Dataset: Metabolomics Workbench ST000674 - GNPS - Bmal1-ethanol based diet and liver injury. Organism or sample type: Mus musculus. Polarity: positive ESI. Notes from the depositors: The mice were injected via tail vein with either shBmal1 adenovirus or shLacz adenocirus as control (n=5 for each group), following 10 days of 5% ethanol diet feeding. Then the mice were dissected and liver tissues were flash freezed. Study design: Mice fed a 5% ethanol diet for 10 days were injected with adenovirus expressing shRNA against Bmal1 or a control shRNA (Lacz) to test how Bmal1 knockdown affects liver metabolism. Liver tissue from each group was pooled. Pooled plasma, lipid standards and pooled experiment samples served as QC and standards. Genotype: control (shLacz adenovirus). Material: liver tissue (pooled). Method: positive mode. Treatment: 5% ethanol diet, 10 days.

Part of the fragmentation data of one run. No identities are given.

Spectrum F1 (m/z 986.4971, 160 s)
<pre>
* 637.3027	1000
* 682.3630	902
* 986.4969	522
* 654.3333	299
* 616.1802	191
* 581.2446	185
* 659.2800	164
* 638.3066	155
* 617.1681	102
* 660.3066	82
* 639.3199	81
* 505.3132	61
* 926.4879	55
* 504.2858	51
* 683.3561	48
* 678.1306	47
* 583.2430	44
* 524.3705	42
</pre>

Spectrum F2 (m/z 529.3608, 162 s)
<pre>
* 529.3633	1000
* 408.2921	235
* 122.0720	198
* 399.3004	123
* 470.2980	86
* 485.1134	39
* 322.2758	29
* 219.0509	28
* 481.1594	24
* 469.1302	24
* 484.1182	18
* 425.1218	17
* 413.2732	17
* 512.3265	12
* 485.1367	12
* 126.0360	12
* 425.1544	11
* 184.0952	11
</pre>

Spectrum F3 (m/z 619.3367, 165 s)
<pre>
* 88.1141	1000
* 560.1721	784
* 532.2771	359
* 559.1482	339
* 558.1511	280
* 339.2491	246
* 383.1744	184
* 559.2602	175
* 478.3650	119
* 89.1170	112
* 557.2175	105
* 398.1994	104
* 403.2214	89
* 531.2873	85
* 262.9845	80
* 220.1725	77
* 397.1890	74
* 501.1530	66
</pre>

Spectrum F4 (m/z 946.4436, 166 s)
<pre>
* 638.1572	1000
* 616.1765	228
* 594.1703	102
* 656.1667	58
* 521.1387	29
</pre>

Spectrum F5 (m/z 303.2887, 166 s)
<pre>
* 303.2917	1000
* 226.1454	809
* 285.3000	606
* 180.9787	579
* 285.2070	485
* 261.1774	464
* 117.0673	311
* 197.1319	302
* 159.1164	272
* 244.1229	224
* 69.0788	179
* 140.9589	170
* 138.9669	169
* 215.1737	105
* 199.0330	101
* 182.9750	97
* 119.0895	78
* 59.0687	55
</pre>

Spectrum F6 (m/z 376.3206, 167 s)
<pre>
* 376.3223	1000
* 341.2991	474
* 359.3039	466
* 267.2592	208
* 266.2539	75
* 133.0639	64
* 256.9627	56
* 209.1899	56
* 265.2515	53
* 247.2400	50
* 285.2690	48
* 135.1160	39
* 136.1169	37
* 249.2479	35
* 82.0738	30
* 121.1036	30
* 248.2444	28
* 122.1069	27
</pre>

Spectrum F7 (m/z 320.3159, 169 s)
<pre>
* 303.2881	1000
* 107.0730	864
* 320.3145	698
* 89.0614	342
* 200.0635	209
* 243.1183	144
* 275.1517	138
* 285.1330	125
* 119.0918	81
* 98.9745	73
* 88.1112	69
* 237.1388	57
* 85.1028	51
* 57.0754	49
* 139.9970	44
* 140.0070	44
* 303.1809	32
* 63.0457	29
</pre>

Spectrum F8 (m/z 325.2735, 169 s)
<pre>
* 325.2748	1000
* 208.1670	139
* 308.2588	123
* 180.1761	100
* 88.1154	39
* 138.1262	25
* 223.1109	24
* 180.1887	21
* 97.1001	21
* 307.3027	19
* 293.2454	18
* 248.0818	17
* 83.0882	10
</pre>

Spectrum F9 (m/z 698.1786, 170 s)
<pre>
* 638.1575	1000
* 698.1810	509
* 594.1698	176
* 521.1390	117
* 656.1736	79
</pre>

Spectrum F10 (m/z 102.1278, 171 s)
<pre>
* 102.1297	1000
* 60.0479	722
* 60.0844	132
* 58.0686	81
* 74.0990	56
</pre>

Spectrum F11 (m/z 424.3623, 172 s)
<pre>
* 407.3306	1000
* 424.3606	974
* 239.1504	875
* 89.0652	220
* 315.2684	184
* 133.0835	179
* 297.2564	179
* 191.1837	108
* 153.0926	103
* 135.0810	102
* 145.1034	75
* 95.0526	51
* 112.9999	44
* 185.1482	42
* 59.0628	32
* 407.3100	31
* 131.0854	24
* 117.0750	22
</pre>

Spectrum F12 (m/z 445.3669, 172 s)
<pre>
* 445.3643	1000
* 165.0912	281
* 427.3674	94
* 59.0642	57
* 88.1159	54
* 323.2310	45
* 89.1190	23
* 177.0920	22
* 385.3055	16
* 59.0699	13
* 163.1167	11
* 149.0972	10
</pre>

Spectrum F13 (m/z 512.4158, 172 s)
<pre>
* 512.4123	1000
* 327.2025	445
* 133.0859	93
* 89.0590	74
* 177.1112	62
* 495.4062	56
* 494.3977	40
* 186.0740	37
* 283.1628	30
* 452.2194	23
* 397.2995	21
* 284.1862	18
* 477.3680	16
* 459.2443	15
* 105.1141	15
* 184.0786	15
* 309.1832	13
* 104.1087	11
</pre>

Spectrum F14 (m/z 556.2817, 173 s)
<pre>
* 539.2532	1000
* 373.0996	291
* 357.0691	226
* 159.0806	194
* 371.1015	128
* 483.1927	107
* 556.2807	89
* 355.0642	66
* 539.1499	64
* 356.0725	58
* 223.0651	55
* 225.0628	54
* 281.0521	49
* 372.1068	48
* 266.9995	47
* 175.0157	43
* 231.0775	37
* 283.0513	35
</pre>

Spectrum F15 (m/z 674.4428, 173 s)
<pre>
* 614.1799	1000
* 616.1755	385
* 674.4388	323
* 184.0727	55
* 557.1696	25
* 555.1616	20
</pre>

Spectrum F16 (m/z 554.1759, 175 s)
<pre>
* 371.1027	1000
* 355.0699	667
* 223.0633	238
* 554.1777	228
* 281.0518	216
* 266.9997	198
* 207.0314	102
* 537.1493	86
* 297.0811	57
* 341.0166	40
* 519.1378	34
* 73.0499	27
* 445.1254	21
* 503.1129	20
</pre>

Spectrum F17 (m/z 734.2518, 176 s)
<pre>
* 616.1762	1000
* 674.2288	182
* 638.1564	137
* 734.2530	74
* 594.1726	32
* 557.1618	20
</pre>

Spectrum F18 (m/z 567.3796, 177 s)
<pre>
* 437.3192	1000
* 549.3703	552
* 457.1542	498
* 567.3783	275
* 426.3209	149
* 360.2973	111
* 149.0727	107
* 507.2125	62
* 343.2552	51
* 261.1169	33
* 261.1363	33
* 142.0855	33
* 531.1475	32
* 211.0632	30
* 250.9802	22
</pre>

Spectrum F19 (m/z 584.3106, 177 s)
<pre>
* 539.2573	1000
* 584.3185	762
* 371.1027	187
* 159.0800	106
* 372.1017	66
* 220.1765	66
* 231.0758	52
* 372.1170	51
* 131.0838	51
* 357.0609	50
* 373.0937	34
* 373.1128	34
* 88.1145	25
* 133.0643	20
</pre>

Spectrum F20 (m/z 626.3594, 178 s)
<pre>
* 626.3647	1000
* 433.4041	425
* 88.1152	234
* 432.3950	183
* 530.1185	183
* 609.4232	109
* 413.1212	81
* 609.4071	65
* 165.0906	34
* 506.3060	30
* 166.0946	23
* 568.3840	21
</pre>

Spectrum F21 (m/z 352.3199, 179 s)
<pre>
* 352.3180	1000
* 279.0922	231
* 171.1371	151
* 335.2895	94
* 269.1128	84
* 74.0953	83
* 185.1501	52
* 171.1520	50
* 317.2477	23
* 59.0670	20
* 223.1044	19
* 154.1001	16
* 88.1131	12
</pre>

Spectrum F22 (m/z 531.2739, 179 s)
<pre>
* 531.2756	1000
* 119.0862	488
* 263.1277	103
* 133.0643	90
* 397.2020	82
* 411.1801	78
* 307.1169	36
* 235.1481	24
* 135.0805	19
* 243.1019	14
* 261.1103	12
* 277.1094	12
* 117.0677	10
</pre>

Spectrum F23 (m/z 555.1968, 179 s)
<pre>
* 372.1046	1000
* 356.0677	676
* 371.1003	444
* 355.0767	311
* 223.0640	209
* 267.9974	188
* 281.0521	186
* 538.1481	182
* 282.0506	166
* 266.9990	144
* 224.0647	131
* 207.0315	91
* 520.1467	90
* 446.1145	82
* 297.0861	59
* 208.0357	47
* 421.1972	47
* 520.1234	43
</pre>

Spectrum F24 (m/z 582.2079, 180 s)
<pre>
* 582.2041	1000
* 371.0984	105
* 355.0628	58
* 520.2803	36
* 441.3324	33
* 487.0757	28
* 486.1369	23
* 371.0816	20
* 441.3428	20
* 177.1202	17
* 524.3867	15
* 484.1116	14
* 425.1024	13
* 88.1151	6
</pre>

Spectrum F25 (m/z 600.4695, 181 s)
<pre>
* 600.4670	1000
* 415.2516	166
* 133.0882	51
* 583.4448	46
* 412.3025	31
* 177.1096	27
* 583.3768	23
* 459.3627	20
* 582.4268	19
* 371.2460	16
* 89.0639	15
* 59.0630	14
* 88.1138	11
* 118.0896	10
* 459.2221	9
* 265.1652	7
* 540.2778	6
* 539.2448	6
</pre>

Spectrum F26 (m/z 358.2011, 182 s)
<pre>
* 341.0942	1000
* 358.1997	170
* 313.1383	103
* 229.0353	65
* 152.0636	42
* 247.0470	38
* 205.0904	29
* 300.2875	21
* 165.0682	21
</pre>

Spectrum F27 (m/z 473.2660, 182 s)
<pre>
* 473.2632	1000
* 59.0653	154
* 88.1117	11
</pre>

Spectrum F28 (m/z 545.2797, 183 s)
<pre>
* 435.1712	1000
* 545.2808	512
* 229.0027	400
* 485.1107	278
* 183.0399	159
* 379.1064	122
* 486.2650	56
* 165.0286	44
* 485.2048	40
* 184.0817	39
* 426.1035	30
* 131.0295	25
* 441.1141	23
* 435.1317	23
* 425.1004	22
* 361.1069	21
</pre>

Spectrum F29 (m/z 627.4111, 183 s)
<pre>
* 219.1727	1000
* 627.4020	918
* 434.3958	760
* 432.3951	495
* 616.1684	428
* 433.4004	402
* 610.4329	378
* 165.0939	205
* 166.0927	120
* 167.0998	106
* 431.4093	80
* 433.3860	53
* 431.3903	53
* 59.0639	29
</pre>

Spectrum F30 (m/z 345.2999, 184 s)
<pre>
* 327.2899	1000
* 328.0817	597
* 253.2509	199
* 328.0155	172
* 57.0735	110
* 95.0869	107
* 271.2639	99
* 98.9860	94
* 175.0003	65
* 252.0433	56
* 71.0881	48
* 241.0627	44
* 241.0802	44
* 97.0975	42
* 81.0758	41
* 328.0014	38
* 109.1017	37
* 152.0597	35
</pre>
